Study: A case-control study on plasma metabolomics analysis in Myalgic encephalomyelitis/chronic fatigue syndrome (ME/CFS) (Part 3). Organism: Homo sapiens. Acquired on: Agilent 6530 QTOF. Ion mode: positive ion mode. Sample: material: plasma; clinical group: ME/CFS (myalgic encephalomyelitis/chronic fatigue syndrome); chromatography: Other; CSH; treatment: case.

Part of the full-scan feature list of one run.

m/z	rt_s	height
1516.128	305	7.0e5
780.551	305	2.3e5
1538.108	305	5.3e4
1580.098	305	4.7e4
1159.326	305	1.3e4
717.589	305	1.8e5
1475.147	305	1.6e4
838.511	306	2.1e4
834.599	306	1.7e4
816.616	306	1.6e4
1640.994	306	1.1e4
740.525	306	2.6e4
1542.142	307	9.6e4
924.268	307	2.5e4
925.269	307	2.3e4
807.573	307	1.4e4
820.583	307	1.3e4
784.585	308	6.4e5
1569.153	308	1.9e4
792.589	309	2.9e4
842.637	310	1.1e4
720.558	310	1.0e4
818.605	313	2.4e4
431.384	313	2.1e4
716.531	313	1.0e4
766.573	314	1.2e5
748.543	314	1.1e4
430.379	315	4.1e4
746.569	315	3.3e4
429.371	315	2.1e4
796.585	316	2.9e4
640.587	318	1.9e4
425.196	319	2.1e4
122.059	319	1.3e4
439.212	320	1.9e4
122.055	320	1.2e4
768.587	321	1.3e5
742.573	321	9.8e4
794.604	324	1.8e5
772.584	324	8.0e4
724.526	325	3.4e4
731.605	326	2.2e5
810.600	326	8.0e4
540.533	326	3.4e4
834.600	327	2.8e5
1194.814	327	5.4e4
1264.892	327	3.2e4
1221.824	327	1.2e4
753.583	327	1.1e4
1278.907	327	9.8e3
820.621	327	2.1e4
479.391	327	1.5e4
744.589	328	8.3e4
856.581	328	1.1e4
579.534	328	3.6e5
773.540	328	3.4e4
838.649	328	3.3e4
750.545	328	2.5e4
492.422	328	1.7e4
1502.090	328	1.7e4
852.666	328	1.3e4
734.569	329	2.8e5
780.629	329	3.6e4
751.548	329	2.7e4
1485.105	329	1.0e4
770.603	330	4.9e4
666.602	330	1.2e4
758.613	330	3.6e4
781.632	330	1.8e4
1511.121	330	1.4e4
756.558	330	1.0e4
757.620	331	5.6e4
1494.144	331	2.5e4
380.281	331	1.0e4
818.634	332	1.4e4
759.608	332	1.2e4
798.596	332	1.1e4
1645.030	332	9.9e3
1520.160	333	2.6e5
840.526	333	1.9e4
1542.146	333	1.3e4
760.584	334	2.8e6
782.569	334	9.8e4
1584.133	334	1.5e4
783.585	334	5.1e4
790.561	334	1.2e4
1570.174	335	1.5e5
1546.174	336	2.3e4
810.600	336	1.2e6
1620.191	337	5.9e4
832.582	337	4.5e4
809.646	337	2.4e4
552.432	337	1.1e4
836.615	338	6.5e4
868.650	339	9.9e3
999.289	339	1.6e4
610.183	340	3.8e4
998.288	340	1.5e4
733.619	340	1.1e4
1596.190	340	3.9e4
866.540	342	1.8e4
786.599	342	2.5e6
808.582	342	9.1e4
1698.063	342	1.1e4
1599.200	342	9.9e3
1572.191	343	2.1e5
809.595	343	4.3e4
522.596	343	2.1e4
1636.160	343	1.1e4
1697.053	344	1.0e4
844.652	345	1.9e4
768.554	346	7.7e4
718.571	347	2.1e4
820.620	347	1.2e4
796.617	348	1.9e4
532.438	350	2.8e4
616.533	350	1.5e4
515.411	350	1.5e4
602.516	350	3.1e4
744.581	352	3.9e4
624.639	352	3.0e4
836.616	352	1.6e4
797.638	352	1.1e4
537.534	352	1.3e4
638.655	352	1.2e4
776.570	352	1.1e4
812.615	353	1.4e5
774.599	353	2.7e4
794.600	353	2.5e4
720.589	353	2.3e4
122.057	355	1.3e4
707.490	356	9.0e4
1342.921	356	5.3e4
680.479	356	4.1e4
685.434	356	1.8e4
848.503	356	1.1e4
750.557	357	1.4e6
764.573	357	6.5e5
663.453	357	4.6e5
778.588	357	7.7e4
736.541	357	5.5e4
746.604	357	3.9e4
722.524	357	2.9e4
668.616	357	2.4e4
1325.894	357	1.3e4
1214.978	358	1.0e4
574.516	358	1.7e4
669.622	358	1.1e4
534.523	359	6.6e4
552.534	360	1.7e5
639.638	360	5.1e4
596.570	360	3.5e4
653.653	360	2.3e4
796.619	361	5.1e4
822.635	361	1.6e4
770.604	361	1.4e4
823.638	363	9.9e3
753.562	364	2.7e4
838.630	365	2.4e4
772.620	366	2.1e4
759.636	367	1.1e5
762.602	369	4.7e4
1073.307	371	1.2e4
1072.307	371	1.1e4
811.668	372	2.4e5
785.652	372	1.3e5
833.649	372	1.2e4
568.565	372	1.9e4
846.668	373	1.2e4
788.616	374	3.6e5
810.600	374	1.2e4
684.203	374	5.4e4
814.636	377	2.3e4
122.057	378	1.2e4
720.553	379	7.4e4
764.574	380	1.3e4
550.627	381	9.4e4
610.541	383	1.2e4
720.646	387	1.2e4
636.555	387	3.3e4
773.650	387	2.5e4
706.633	387	9.7e3
800.670	392	2.1e4
799.667	393	3.4e4
652.670	393	3.1e4
565.565	393	1.7e4
666.683	394	1.6e4
653.674	395	1.5e4
696.647	396	1.1e4
425.196	398	3.4e4
122.063	399	1.2e4
439.212	399	2.9e4
850.668	399	1.4e4
824.653	401	1.3e4
1147.324	402	1.2e4
876.684	404	1.4e4
618.580	405	2.8e4
835.666	405	1.9e4
813.684	406	3.9e5
632.597	406	4.0e4
575.513	406	2.9e4
809.650	406	1.3e4
787.668	406	2.3e5
590.549	406	1.1e4
548.503	407	1.3e5
604.565	407	1.6e4
475.413	407	1.0e4
576.520	408	1.3e4
790.660	408	1.0e4
122.057	410	1.2e4
758.221	411	3.5e4
670.631	413	1.0e4
125.105	415	1.2e4
612.556	416	1.6e4
696.648	416	1.2e4
827.698	418	1.0e4
639.570	419	1.1e4
722.665	419	1.2e4
638.572	420	2.3e4
801.683	428	6.1e4
680.701	436	1.2e4
878.699	437	1.5e4
122.061	442	1.1e4
815.699	447	1.1e5
832.240	447	2.1e4
536.436	449	1.5e4
647.457	456	4.3e4
122.059	459	1.1e4
648.628	459	2.0e4
622.612	463	2.0e4
453.228	466	1.2e4
425.196	470	4.1e4
906.258	478	1.5e4
636.627	481	1.4e4
122.061	490	1.2e4
632.633	499	1.3e4
650.643	500	4.4e4
536.436	502	1.2e5
981.277	505	1.3e4
980.277	506	1.3e4
122.061	508	1.3e4
122.062	516	1.2e4
122.060	518	1.3e4
439.212	523	3.6e4
240.227	528	1.7e4
1054.296	531	9.9e3
1055.296	532	1.1e4
212.196	538	3.2e4
122.060	543	1.2e4
225.208	546	2.3e5
241.221	546	3.0e4
239.224	553	8.6e4
1130.313	556	1.0e4
1128.312	556	9.7e3
1129.315	557	9.9e3
226.211	560	3.4e4
944.769	566	1.1e4
213.190	572	8.0e4
211.193	573	2.4e5
818.723	576	1.1e4
895.756	578	1.0e4
844.738	579	2.6e4
227.205	580	7.7e4
894.753	580	1.5e4
688.602	584	5.7e4
772.696	584	2.4e4
758.679	584	1.7e4
369.351	585	2.0e4
898.774	586	1.6e4
966.846	587	1.8e4
990.847	587	1.2e4
870.753	587	5.7e4
940.830	587	2.2e4
954.846	588	1.2e4
144.174	588	1.0e4
920.769	589	4.9e4
946.785	590	2.8e4
122.058	590	1.2e4
714.617	596	1.1e5
798.710	596	3.1e4
784.695	596	2.3e4
253.239	596	1.7e4
214.193	596	1.3e4
719.573	596	1.3e4
741.629	596	1.2e4
922.783	601	8.5e4
896.768	601	8.3e4
992.861	601	3.0e4
966.846	601	2.9e4
734.679	601	2.1e4
980.861	601	1.9e4
1006.877	601	1.6e4
669.558	601	1.3e4
794.722	601	1.1e4
664.601	601	7.6e4
890.813	601	2.6e4
927.741	601	9.9e3
820.737	602	4.0e4
748.695	602	2.7e4
904.829	602	1.3e4
846.753	603	1.3e5
916.831	603	6.1e4
930.846	603	3.1e4
851.709	605	1.5e4
915.813	606	1.3e4
914.811	607	1.6e4
928.826	607	2.4e4
872.769	608	8.9e5
942.846	608	2.1e5
877.724	608	8.3e4
956.861	608	7.7e4
901.791	608	2.6e4
968.861	610	7.5e4
982.877	610	2.6e4
673.590	610	1.6e4
898.784	610	3.4e5
903.742	610	3.0e4
690.618	611	4.7e5
369.351	611	3.3e5
922.784	611	9.8e4
695.573	611	7.2e4
948.800	611	3.3e4
760.695	612	3.3e4
717.629	612	2.2e4
746.679	612	1.3e4
732.663	612	1.3e4
992.861	613	1.9e4
834.753	613	1.2e4
774.711	613	3.8e4
860.769	618	3.0e4
425.196	618	2.6e4
122.059	618	1.0e4
122.056	619	1.2e4
887.787	620	1.3e4
710.678	620	1.1e4
640.602	620	2.5e4
724.693	621	1.1e4
968.862	621	3.7e4
994.878	621	3.3e4
1008.893	621	1.6e4
903.741	622	1.9e4
951.816	622	1.8e4
367.266	622	1.8e4
929.759	622	1.7e4
898.785	623	1.9e5
924.801	623	1.7e5
750.711	623	3.5e4
950.814	623	1.7e4
886.784	623	1.5e4
736.696	624	3.3e4
708.665	624	1.4e4
797.740	625	1.1e4
1320.155	626	1.0e5
205.085	626	7.2e4
751.715	626	2.1e4
729.532	626	2.0e4
722.681	626	1.4e4
666.617	626	3.1e6
369.350	626	1.6e6
671.574	626	3.3e5
279.158	626	1.9e5
391.284	626	1.3e5
822.754	626	1.1e5
149.023	626	5.6e4
1017.935	626	5.2e4
693.630	626	4.0e4
649.591	626	2.9e4
694.635	626	2.9e4
892.832	626	2.8e4
737.699	626	2.1e4
796.739	626	1.8e4
687.548	626	1.1e4
906.846	626	1.1e4
367.271	627	1.3e4
392.286	628	3.3e4
848.770	628	6.1e5
918.847	629	1.3e5
853.726	629	4.4e4
932.860	629	3.7e4
874.784	630	2.7e6
944.864	630	4.8e5
879.742	630	2.2e5
692.633	630	3.0e4
904.821	630	1.7e4
905.760	631	5.4e4
930.845	631	4.6e4
937.701	631	1.1e4
900.801	632	7.9e5
958.879	632	1.6e5
916.827	632	3.5e4
895.716	632	1.5e4
928.817	632	2.2e4
970.879	633	1.4e5
984.894	633	5.3e4
956.862	633	1.5e4
942.843	633	1.2e4
122.060	639	1.1e4
862.785	640	3.9e4
836.770	640	1.7e4
906.840	640	1.2e4
